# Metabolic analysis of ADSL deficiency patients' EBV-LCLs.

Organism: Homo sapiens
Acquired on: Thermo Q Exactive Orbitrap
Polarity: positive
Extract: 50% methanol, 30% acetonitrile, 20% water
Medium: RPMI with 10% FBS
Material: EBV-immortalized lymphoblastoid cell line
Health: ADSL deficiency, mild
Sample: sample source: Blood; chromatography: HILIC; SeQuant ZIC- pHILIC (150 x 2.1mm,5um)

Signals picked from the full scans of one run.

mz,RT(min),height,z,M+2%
614.483,1.33,2.1e5,-,-
87.735,1.33,1.9e5,-,-
81.728,1.33,1.9e5,-,-
87.174,1.33,1.6e5,-,-
644.494,1.33,1.6e5,-,-
766.572,1.35,7.5e5,1,-
305.159,1.35,6.8e5,-,-
664.527,1.35,5.8e5,-,-
664.460,1.35,5.7e5,-,-
755.539,1.35,5.2e5,-,-
620.436,1.35,4.5e5,-,-
866.661,1.35,4.2e5,-,-
417.284,1.35,3.7e5,-,-
781.590,1.35,3.5e5,-,-
81.617,1.35,3.0e5,-,-
702.505,1.35,2.7e5,-,-
391.271,1.35,2.3e5,-,-
634.452,1.35,2.2e5,-,-
778.538,1.35,2.2e5,-,-
81.730,1.35,2.0e5,-,-
84.730,1.35,1.8e5,-,-
82.955,1.35,1.3e5,-,-
760.642,1.38,7.9e5,-,-
702.541,1.38,6.8e5,1,-
414.322,1.38,6.4e5,-,-
327.141,1.38,6.3e5,-,-
468.389,1.38,6.2e5,-,-
322.186,1.38,5.6e5,-,-
779.577,1.38,5.5e5,-,-
502.374,1.38,5.2e5,-,-
843.664,1.38,5.0e5,-,-
532.385,1.38,4.8e5,-,-
78.502,1.38,4.6e5,-,-
488.358,1.38,4.6e5,-,-
185.081,1.38,4.5e5,-,-
129.018,1.38,3.9e5,-,-
600.468,1.38,3.6e5,-,-
811.665,1.38,3.6e5,-,-
760.675,1.38,3.6e5,-,-
173.133,1.38,1.6e5,-,-
